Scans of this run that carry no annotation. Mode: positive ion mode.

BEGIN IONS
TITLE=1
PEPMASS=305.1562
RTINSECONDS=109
305.1570 100
220.0660 45
238.0780 36
169.0422 33
286.0413 21
87.0567 21
284.1347 20
141.0205 20
102.0540 19
245.0676 19
239.0396 18
285.1308 18
286.0816 18
119.0154 18
153.0913 18
138.0545 17
195.0606 17
195.1189 17
211.0953 17
273.0885 17
286.9969 17
303.1239 17
199.1606 16
241.0910 16
281.0434 15
201.1858 15
213.0204 15
261.1132 15
274.0914 15
127.0409 14
269.1473 14
289.0348 13
239.0733 13
123.0395 13
269.1245 13
187.0563 13
END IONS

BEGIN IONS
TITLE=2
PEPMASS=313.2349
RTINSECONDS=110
313.2340 100
277.1775 28
205.1615 20
125.0989 20
149.0547 18
243.0799 17
161.0134 16
128.0805 16
238.9597 15
203.0370 15
132.1326 15
199.0934 15
252.9763 15
95.0837 14
181.1197 14
107.0831 14
137.1381 14
141.0937 14
159.1069 14
191.0911 14
268.9354 14
181.0837 13
277.0716 13
311.2563 13
123.0792 13
251.1992 13
311.1441 13
134.0293 13
157.0847 13
179.9977 13
219.1426 13
140.0331 12
175.1446 12
253.0806 12
128.0310 12
164.1541 12
END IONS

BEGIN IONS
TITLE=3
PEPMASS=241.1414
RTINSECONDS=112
183.1032 100
241.1393 88
134.0905 87
133.0391 71
189.1312 70
166.0930 67
181.0127 66
155.0671 65
218.0404 65
191.0389 60
147.1169 59
223.1277 59
114.0900 57
152.1139 56
180.0457 56
106.0713 55
126.9445 55
143.0010 55
207.1413 55
101.0563 54
182.0439 53
181.0820 52
205.1956 52
141.0913 51
182.0868 51
202.9974 49
206.9336 49
195.1050 48
201.0054 48
99.0439 47
157.0822 47
163.0784 47
179.0734 47
137.0589 46
209.0380 46
222.0866 45
END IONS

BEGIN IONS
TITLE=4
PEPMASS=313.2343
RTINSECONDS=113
313.2321 100
228.0514 38
156.0275 36
263.0249 34
100.0356 33
157.0853 30
155.1075 29
292.0812 29
180.0671 28
216.0254 27
293.2308 27
293.0538 27
138.0475 27
177.0123 25
296.0666 25
295.1403 25
183.1103 24
201.0392 24
289.1024 24
304.1112 24
149.0911 24
255.1214 24
275.1588 23
279.1418 23
114.0921 22
148.0540 22
253.2546 22
132.0480 22
221.0479 21
237.1193 21
241.0879 20
275.0566 20
279.2350 20
247.0791 20
285.0465 20
168.9853 19
END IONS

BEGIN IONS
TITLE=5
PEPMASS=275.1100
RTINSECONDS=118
275.1103 100
164.9931 6
99.0439 6
214.9631 6
109.1025 6
124.9922 6
125.0255 6
168.2006 6
243.1171 5
89.0603 5
217.1026 5
235.0923 5
185.1308 5
194.0678 5
253.0500 5
147.1145 5
185.0872 5
202.0694 4
113.1322 4
133.0941 4
187.0971 4
257.1514 4
199.0765 4
215.1031 4
257.1259 4
127.1036 4
161.0613 4
209.0437 4
259.1105 4
103.0505 4
173.0723 4
179.0628 4
182.1110 4
111.0820 4
230.1397 4
142.0967 3
END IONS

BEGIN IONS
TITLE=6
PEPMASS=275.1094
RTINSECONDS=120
275.1100 100
142.0517 11
160.1241 9
206.9880 9
196.0726 8
255.1247 8
223.1485 8
170.0440 7
177.1314 7
233.1413 7
183.1104 7
199.0906 7
157.0025 7
139.0772 7
111.0737 6
241.1436 6
167.0693 6
204.1178 6
240.0643 6
259.1190 6
139.9766 6
217.0921 6
273.1083 6
181.1278 6
255.0644 6
160.9882 5
200.0989 5
215.0885 5
257.1010 5
179.1027 5
245.0957 5
249.1083 5
256.1546 5
181.0448 5
249.9908 5
137.0590 5
END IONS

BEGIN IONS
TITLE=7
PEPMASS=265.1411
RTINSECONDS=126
265.1440 100
223.0891 43
161.0928 42
95.0876 38
91.0571 35
127.0723 34
182.0708 29
209.1094 29
245.1019 28
221.1129 26
235.0971 26
231.1441 26
225.0502 25
109.1046 25
219.0250 25
99.0419 24
129.0995 24
143.1081 24
157.1021 24
165.0059 24
171.1163 24
173.0618 24
257.1482 24
163.1140 23
174.1384 23
133.0873 23
201.1182 23
263.1208 23
138.0989 22
177.1287 22
109.0672 21
145.0612 21
185.0876 21
193.0882 21
173.0252 21
81.0735 20
END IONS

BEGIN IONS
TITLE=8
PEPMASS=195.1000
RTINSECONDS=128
195.0976 100
130.9675 52
89.0622 51
172.9991 48
164.0395 47
166.0469 44
107.0832 43
151.0379 41
149.0960 36
135.0809 35
137.0613 35
177.0600 35
177.1181 34
125.0945 33
154.0867 32
97.0263 27
170.9707 27
177.0891 25
END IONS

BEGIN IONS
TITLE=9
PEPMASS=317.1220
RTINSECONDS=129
197.0812 100
209.0807 96
227.0941 78
194.0553 58
317.1183 53
263.1432 45
281.1041 45
182.0629 40
184.0693 40
109.0643 35
264.1029 34
265.0969 32
170.0647 32
299.1139 31
158.9991 31
195.0600 31
148.0613 30
167.0321 30
279.1371 30
165.0953 29
169.0542 28
233.0574 27
263.2023 26
150.0564 25
208.0723 25
127.0745 24
196.1283 24
223.1723 24
162.0139 24
245.1362 24
315.1406 24
158.0429 23
215.1031 23
315.2394 23
153.0552 23
167.0732 23
END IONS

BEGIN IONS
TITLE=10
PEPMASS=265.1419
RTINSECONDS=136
265.1445 100
123.0793 49
179.1080 48
223.0942 44
205.0847 39
223.0476 35
120.0806 35
179.1453 34
153.0889 32
228.1356 31
166.0905 30
207.1086 30
221.0450 30
249.1131 30
183.0512 29
207.0109 29
249.1428 29
187.1108 28
233.1230 28
206.0880 27
160.0965 27
173.0556 27
215.0186 26
220.0560 26
255.0485 26
231.0968 25
111.1156 25
237.1011 25
109.0672 24
169.0758 24
130.0477 24
190.0921 24
201.1239 24
207.0624 24
236.0950 24
242.0768 24
END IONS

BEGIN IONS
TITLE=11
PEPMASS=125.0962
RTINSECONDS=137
125.0942 100
107.0882 46
94.0283 22
88.0464 20
110.0681 16
END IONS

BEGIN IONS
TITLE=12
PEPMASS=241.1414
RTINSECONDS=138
241.1425 100
112.1195 68
159.1069 66
177.0652 64
181.0516 64
205.1260 63
223.0381 62
224.0641 61
225.1725 61
140.0378 59
229.1124 58
121.0629 55
207.0423 55
218.0345 54
219.0955 54
223.1311 54
125.1011 52
217.9523 52
223.1035 51
99.0439 50
165.0918 50
215.0681 50
223.9927 50
96.0906 49
145.0984 49
81.0699 48
99.0815 46
201.0505 46
205.1558 44
224.1236 44
229.0793 44
147.0856 43
152.0158 43
189.0902 43
225.1426 43
99.1151 42
END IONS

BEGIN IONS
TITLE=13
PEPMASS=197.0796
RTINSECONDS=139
197.0782 100
179.0722 39
179.1044 35
166.0750 25
125.0583 25
148.0443 23
135.0773 22
137.0589 22
151.0455 22
164.0394 21
155.0701 21
111.0757 21
181.0860 20
168.0562 20
161.0965 19
178.1302 19
108.0495 19
91.0525 18
127.9455 17
128.0152 17
123.0417 17
163.0707 16
179.0388 15
154.9689 14
187.0753 11
151.1542 8
152.0672 8
185.1876 3
151.0784 3
189.0163 2
END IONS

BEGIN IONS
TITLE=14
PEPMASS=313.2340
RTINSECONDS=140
313.2355 100
297.1519 42
107.0875 37
311.1545 35
161.0209 33
239.1348 33
297.1949 30
167.0346 30
293.2151 30
201.1293 29
229.1093 29
304.1111 29
178.0585 28
109.0630 28
279.1435 28
184.0584 27
295.0650 27
227.0710 26
151.0418 26
153.0863 26
163.0403 25
191.1103 25
91.0373 25
91.0525 25
133.0862 25
203.0766 25
224.0700 25
293.0809 25
310.1454 25
211.0708 24
197.0787 24
199.1129 23
269.0527 23
293.1456 23
296.2273 23
186.0868 23
END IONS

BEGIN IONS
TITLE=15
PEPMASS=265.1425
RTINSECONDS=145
265.1410 100
221.1660 20
225.0769 19
256.1226 18
133.0872 18
171.1136 16
256.0812 16
191.1240 16
145.0480 15
223.0919 15
117.0005 15
163.0758 14
232.1091 14
100.0396 14
115.0561 14
195.1438 14
107.0872 13
182.0278 13
229.1424 13
190.0618 13
216.0195 13
241.0477 13
162.1328 13
151.1273 12
227.1242 12
167.0808 12
199.0624 12
195.0605 12
131.0880 12
201.1575 12
227.0976 12
156.0994 11
109.1024 11
209.1213 11
219.1720 11
165.0237 11
END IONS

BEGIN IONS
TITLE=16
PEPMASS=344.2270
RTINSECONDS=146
185.0805 100
327.2032 42
133.0862 30
283.1536 18
242.1199 16
339.0902 16
182.0546 16
323.0810 15
233.1138 15
209.0724 15
155.1050 14
239.1475 14
264.1593 14
266.0707 14
326.2943 14
303.0735 14
249.0830 13
258.0815 13
328.1355 13
194.0512 13
218.1577 13
324.1789 13
177.1207 13
181.0505 13
228.0964 13
283.1870 13
325.0900 13
206.0508 12
301.0610 12
163.0428 12
169.0835 12
219.1043 12
249.1489 12
153.0552 12
170.0625 12
185.0117 12
END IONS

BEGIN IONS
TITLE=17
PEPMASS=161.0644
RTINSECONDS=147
161.0635 100
136.0483 55
141.9640 43
137.9875 42
97.9712 39
140.0236 36
125.0984 32
113.9635 31
117.0349 30
99.0775 29
139.0186 29
143.0272 29
100.0834 29
139.0537 29
80.9500 28
142.0896 28
130.0431 27
107.0687 25
116.0027 24
113.0392 24
143.0652 22
143.1057 22
139.9781 21
114.1240 21
120.1067 21
148.0685 13
150.1172 11
138.9811 10
END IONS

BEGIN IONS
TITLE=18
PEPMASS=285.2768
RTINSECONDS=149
267.1566 100
134.0901 76
222.0835 70
135.1270 70
285.2764 66
238.0723 63
153.0942 60
266.1486 59
151.0784 56
149.0231 55
201.0589 54
126.1015 53
109.1087 52
137.1171 52
197.0536 52
115.0433 51
173.1010 50
97.1007 49
250.0724 49
179.0680 48
249.1552 48
157.9779 48
167.0705 48
186.0733 48
268.1684 46
139.1123 45
283.2975 45
89.0603 45
227.1246 45
133.0849 44
125.0932 43
213.1249 43
256.9409 43
141.0889 42
264.1480 42
266.9016 42
END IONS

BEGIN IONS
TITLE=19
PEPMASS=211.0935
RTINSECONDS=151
211.0938 100
99.0430 58
181.0768 47
139.1123 46
165.1289 45
167.0720 44
114.0687 44
153.0875 39
97.9685 38
123.0850 38
182.0170 38
195.0716 38
187.0698 36
193.1179 36
140.0469 35
134.1005 35
171.1006 35
111.0820 34
155.0679 34
153.0544 33
183.0699 33
109.0630 32
127.0722 31
131.0880 31
167.1116 31
135.0807 31
152.0734 31
143.9964 30
169.1286 30
187.0291 30
111.0401 29
97.0654 29
109.0962 29
193.0914 29
192.0975 28
195.1216 27
END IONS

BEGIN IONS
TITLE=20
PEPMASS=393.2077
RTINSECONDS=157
393.2097 100
209.0789 18
149.0211 16
377.3251 16
391.2159 11
279.1170 11
165.1336 9
121.0694 8
214.1186 8
163.0784 8
391.7036 8
97.0263 8
136.0808 8
185.0831 8
347.1882 8
169.0499 7
208.1077 7
214.1564 7
153.0937 7
154.0644 7
183.1399 7
239.1440 7
210.0798 7
225.0650 6
207.0955 6
333.2655 6
197.0787 6
204.1205 6
221.0863 6
240.0888 6
213.1070 6
265.1118 6
176.0930 6
391.1536 6
369.0817 6
259.2309 5
END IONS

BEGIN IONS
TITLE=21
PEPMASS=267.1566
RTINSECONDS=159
267.1577 100
249.1132 16
191.1069 16
127.0774 15
157.1020 14
199.0652 12
167.0705 12
249.1439 12
137.0984 11
227.0496 10
206.0878 10
203.1219 9
209.0896 9
222.0835 9
205.0560 9
236.0673 9
151.0403 9
172.1110 9
123.0791 9
141.0700 9
250.1095 9
185.0090 8
231.0966 8
85.1015 8
186.1058 8
205.1243 8
213.1277 8
193.0803 8
251.1644 8
149.0983 8
219.0719 8
207.1382 8
113.0687 7
154.0619 7
140.0424 7
234.0495 7
END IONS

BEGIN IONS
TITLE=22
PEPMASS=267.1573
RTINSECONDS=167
267.1553 100
249.1125 74
159.0786 20
249.1472 15
190.1330 13
209.1181 13
233.1174 13
127.0775 12
189.0893 12
133.0831 11
180.0962 10
93.0686 10
265.1471 10
167.1093 10
204.0777 10
234.0981 9
137.0937 9
194.0880 9
203.0085 9
251.1195 9
179.1051 9
181.0909 8
94.0667 8
97.0673 8
257.1351 8
199.0819 8
227.0585 8
121.0583 8
134.1004 8
157.0994 8
109.1023 8
125.0565 8
231.0996 8
124.9987 8
175.1154 8
111.0463 7
END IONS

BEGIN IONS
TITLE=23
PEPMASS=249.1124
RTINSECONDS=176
249.1142 100
231.1282 17
117.0922 15
172.0953 14
131.0866 14
213.1125 13
231.0990 12
203.1048 11
145.0575 11
199.0802 10
187.0720 10
111.0826 10
171.1031 10
227.1057 10
229.0731 10
169.0711 10
216.0807 9
189.0353 9
219.0133 9
157.0820 9
126.1014 9
153.0666 9
175.1365 9
141.0625 9
219.1000 9
159.0756 9
183.0725 9
184.0529 9
191.1376 9
157.0596 8
173.1009 8
194.0732 8
199.0567 8
117.0520 8
132.0616 8
158.0902 8
END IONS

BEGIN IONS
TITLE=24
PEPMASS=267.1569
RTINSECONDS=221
267.1555 100
249.1141 15
250.1487 13
249.1487 13
111.0814 9
145.0997 9
95.0848 8
187.1133 8
249.1866 7
107.0881 7
215.1095 7
191.1487 7
111.0422 7
171.0824 6
181.0875 6
201.0842 6
127.0816 6
148.1216 6
191.1180 6
199.0147 6
118.0846 6
128.1170 6
170.0698 6
195.1216 6
207.0622 6
233.1891 6
257.1289 6
123.1144 5
183.1076 5
185.0550 5
174.0832 5
140.0447 5
141.0903 5
185.1134 5
82.0664 5
205.1272 5
END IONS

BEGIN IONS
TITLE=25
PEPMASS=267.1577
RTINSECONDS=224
267.1566 100
121.1027 23
251.1631 13
249.1113 11
191.1001 10
188.0746 10
206.0879 10
250.1459 9
93.0726 9
151.0451 9
167.0783 8
124.0876 8
168.1077 8
127.0737 8
210.0798 8
122.0667 8
171.1176 8
249.1490 7
137.0589 7
164.1184 7
95.0508 7
141.0984 7
189.1256 7
210.1028 7
159.0592 7
215.0593 7
209.1549 7
107.0883 6
251.1266 6
96.0847 6
259.1413 6
101.0563 6
161.0638 6
196.0869 6
246.0708 6
249.0754 6
END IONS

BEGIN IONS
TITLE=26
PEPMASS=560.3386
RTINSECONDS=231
133.0856 100
177.1126 88
199.1235 43
89.0589 40
221.1397 29
265.1643 23
124.0805 22
102.0663 20
155.0967 20
243.1518 19
137.0962 16
283.1704 14
279.1415 13
335.1781 13
557.8132 13
287.1769 13
309.1649 12
351.2128 11
353.2282 11
97.0635 11
549.8165 11
333.1683 11
173.0871 11
337.1054 11
181.0494 11
265.0551 11
335.1482 11
175.0984 10
309.1904 10
249.1148 10
282.1209 10
337.2040 9
558.3392 9
281.1801 9
313.0934 9
135.1000 9
END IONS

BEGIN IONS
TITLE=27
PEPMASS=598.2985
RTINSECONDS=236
184.0745 100
598.2985 58
185.0779 12
596.3660 12
167.0704 9
307.1680 6
293.1731 6
127.0359 6
308.1689 6
267.1592 6
182.0494 5
433.2164 5
137.0986 5
191.0695 5
417.1493 5
451.2425 4
125.0000 4
206.0938 4
595.3494 4
238.0909 4
594.6678 4
419.1602 4
429.1791 4
349.1717 4
392.2156 4
345.8673 4
463.1530 4
123.0374 4
276.1526 4
131.0563 4
421.1633 4
207.0696 4
255.0936 3
288.1873 3
113.0985 3
147.0447 3
END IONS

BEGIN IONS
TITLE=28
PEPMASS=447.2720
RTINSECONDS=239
133.0855 100
89.0599 52
177.1128 49
102.0668 44
155.0998 43
199.1264 23
124.0815 22
221.1380 16
134.0886 15
80.0537 12
265.1635 11
164.1026 10
243.1523 9
117.0909 9
131.0718 8
146.0935 8
178.1199 7
222.1508 7
431.2401 6
275.1293 6
168.1081 5
427.1702 5
239.1592 5
243.1823 5
111.0724 5
445.2181 5
445.2451 5
445.2325 4
232.1346 4
227.1301 4
151.0737 4
166.0940 4
181.0529 4
247.1359 4
372.2220 4
123.0442 4
END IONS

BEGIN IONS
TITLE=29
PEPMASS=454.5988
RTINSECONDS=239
133.0857 100
177.1119 51
215.1271 49
199.1233 46
89.0599 35
155.1003 32
144.0766 29
102.0661 26
124.0822 24
210.1106 23
221.1376 20
177.0883 20
188.1037 19
436.2577 19
281.1902 18
435.2628 18
87.0456 17
166.0916 15
437.2279 15
228.8027 14
183.0943 12
175.0965 11
169.1195 10
254.1482 10
267.1505 10
167.0945 10
221.1117 10
412.2694 9
237.1457 9
277.1643 9
366.1888 9
190.1223 9
238.9966 9
243.1560 9
265.1617 9
168.1037 9
END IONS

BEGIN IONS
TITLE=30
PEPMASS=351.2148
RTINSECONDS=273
351.2134 100
349.2006 42
250.1415 14
147.0951 13
165.0952 13
241.1989 13
184.0800 12
153.0863 12
183.1032 12
197.1138 12
197.1395 12
248.1301 12
81.0681 12
148.1289 12
169.0524 12
195.0966 12
205.0930 12
195.1304 11
294.1948 11
123.1193 11
107.0975 11
187.1216 11
267.1354 11
235.1579 11
325.1604 11
145.1031 11
180.0723 11
235.0878 11
177.0016 10
126.0970 10
185.1064 10
197.0843 10
223.1367 10
245.1205 10
315.1905 10
133.1010 10
END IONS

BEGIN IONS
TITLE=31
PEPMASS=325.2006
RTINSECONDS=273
325.1991 100
121.1044 56
309.2076 55
323.1775 53
99.0439 52
152.0819 48
267.1614 46
289.1841 44
167.1013 43
165.0870 40
291.1990 40
307.2358 36
307.1938 34
227.1395 33
281.2400 33
149.0935 32
95.0836 29
246.1237 29
195.0921 28
125.0610 27
157.0970 27
249.1521 27
177.1315 26
197.0787 25
275.1752 25
79.0545 25
209.1513 25
244.1441 25
323.2107 25
133.0620 25
255.1785 25
86.0616 24
125.1011 24
153.0926 24
161.1394 24
99.0082 24
END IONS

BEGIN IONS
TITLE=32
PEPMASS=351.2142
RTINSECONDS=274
351.2131 100
333.2075 35
349.1972 25
151.0991 21
335.2813 19
135.0770 17
101.1002 16
165.1336 14
158.0699 14
175.0735 13
276.0995 13
149.0935 13
331.1876 13
349.2397 13
93.0726 13
183.1032 13
149.1348 12
163.1164 12
290.1816 12
231.1420 12
166.0904 12
120.0805 12
175.0970 12
217.1561 12
349.1623 12
99.0439 11
175.1445 11
157.0497 11
209.1501 11
291.1917 11
241.1650 11
317.2213 11
177.1313 11
170.0594 11
189.0874 11
195.0989 11
END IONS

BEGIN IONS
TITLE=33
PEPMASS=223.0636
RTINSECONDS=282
223.0638 100
207.0327 59
191.0049 22
209.0107 21
208.0309 15
189.0233 10
207.1653 8
192.0034 7
187.1542 7
178.1329 6
143.1080 6
197.0788 6
202.1061 6
136.0785 6
163.1063 6
205.0817 6
165.1246 6
179.0042 6
190.0181 6
175.9849 5
159.9707 5
129.0520 5
151.1127 5
162.9642 5
109.0999 5
189.1272 5
194.9912 5
195.1217 5
183.0969 5
207.1410 5
END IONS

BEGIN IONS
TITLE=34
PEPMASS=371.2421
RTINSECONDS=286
371.2379 100
229.1416 62
109.0968 32
369.2274 32
151.1134 30
137.0989 29
229.0040 28
326.6642 28
353.2373 27
369.2140 27
314.1494 26
182.1055 26
351.2546 26
210.1517 26
177.1276 25
217.0787 25
320.6592 25
125.0966 25
231.2175 24
341.0662 24
149.1008 23
245.1360 23
351.3157 23
113.0962 23
354.1678 23
85.0631 22
362.0724 22
115.0735 22
157.0995 21
167.1088 21
197.1199 21
277.2148 21
334.2460 21
125.0572 20
244.0789 20
111.0422 20
END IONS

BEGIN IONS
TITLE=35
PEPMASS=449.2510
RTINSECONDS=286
449.2509 100
447.2706 74
447.2375 72
193.1191 37
351.2160 29
429.2444 28
271.0946 27
268.1925 26
249.1460 25
415.2333 25
211.1320 24
151.1175 23
335.1785 22
143.1080 21
177.0528 21
291.1528 21
246.1549 21
107.0843 21
276.2018 21
434.2496 20
228.1324 20
431.2885 20
181.1237 19
195.0827 19
293.1251 18
329.1626 18
271.1208 18
356.2065 18
232.1223 17
120.0870 17
192.1044 17
267.1572 17
379.1792 17
133.0937 17
265.0567 17
279.1202 17
END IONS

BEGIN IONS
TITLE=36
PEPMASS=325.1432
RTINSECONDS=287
325.1431 100
107.0471 31
147.0422 30
291.1935 26
178.0582 25
309.2064 25
317.6689 22
307.2203 21
154.1200 21
205.1586 20
323.1696 20
111.0787 20
288.1669 19
245.0786 19
289.1783 18
237.1806 17
167.0295 17
309.2412 16
279.1603 16
153.0543 16
213.1175 15
227.1795 15
126.0987 15
155.1274 15
109.1049 15
214.0576 14
241.1003 14
95.0857 14
99.0808 14
163.0484 14
165.0519 14
185.1033 14
121.0636 14
143.1104 14
84.0522 13
280.0911 13
END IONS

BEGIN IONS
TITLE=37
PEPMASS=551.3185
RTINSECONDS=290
549.3733 100
551.3208 74
549.3074 59
307.1505 21
191.0746 20
214.1129 19
184.0731 17
335.1823 17
483.3134 17
363.2311 16
532.2911 16
275.1259 15
83.0491 15
225.1033 15
267.1583 15
250.1596 14
548.3375 14
293.1713 12
350.2111 12
387.2121 12
473.2875 12
197.1179 12
209.1574 12
173.1314 12
199.1214 12
294.1814 11
393.1984 11
147.1193 11
263.1265 11
291.1952 11
319.2441 11
207.1424 11
381.7348 11
514.3452 11
183.1077 11
369.1773 11
END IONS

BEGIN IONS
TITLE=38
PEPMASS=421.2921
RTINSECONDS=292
421.2919 100
419.2368 66
419.2754 47
233.1130 34
361.2363 21
403.2788 19
109.0630 15
289.1766 14
405.2193 14
383.2956 12
401.2293 11
167.0371 11
175.0971 11
110.0764 11
234.1156 10
404.2874 10
393.0109 10
225.1664 9
227.1223 9
418.8342 9
107.0872 9
296.0767 8
311.6772 8
175.1496 8
218.0990 8
278.1612 8
293.1781 8
181.0902 8
249.1458 8
259.2020 8
302.1347 8
315.1650 8
259.1668 8
191.1405 8
231.1178 8
211.0891 8
END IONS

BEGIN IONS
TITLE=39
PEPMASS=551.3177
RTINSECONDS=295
549.3738 100
551.3153 70
549.3056 59
548.3572 31
549.2650 23
251.1250 23
123.0814 19
293.1762 18
249.1462 17
335.1812 16
323.1453 16
333.2049 16
535.3282 16
163.1164 16
146.0986 14
337.2294 14
125.1011 13
289.1496 13
200.1156 12
184.0719 12
281.0900 11
169.0835 11
153.0912 11
298.1671 11
365.1781 11
111.0757 11
188.1127 11
167.1125 10
237.1070 10
393.2260 10
100.0575 10
151.1102 10
199.1410 10
141.0927 10
209.0724 10
243.1728 10
END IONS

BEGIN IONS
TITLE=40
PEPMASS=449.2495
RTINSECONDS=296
449.2488 100
447.2314 24
447.2682 24
241.1465 21
315.1474 19
139.1123 17
173.1271 16
135.1177 16
429.2453 16
107.0831 15
105.0704 15
305.1694 15
227.1291 15
340.1747 14
397.2259 14
261.1439 14
167.0037 14
163.0774 13
166.0929 13
127.0744 13
131.0869 13
351.2151 13
430.2502 13
123.0439 13
412.2828 13
149.0595 12
251.1140 12
147.0759 12
171.1003 12
193.1195 12
411.2324 12
189.1218 12
272.1332 12
134.0706 11
209.1127 11
125.0966 11
END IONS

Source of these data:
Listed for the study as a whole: Homo sapiens, environmental samples
MS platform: maXis
Preparation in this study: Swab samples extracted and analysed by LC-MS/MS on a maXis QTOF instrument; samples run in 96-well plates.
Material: house wall surface
Title: Amazon skin and environmental samples
Keywords: Amazon, skin, environment
Accession: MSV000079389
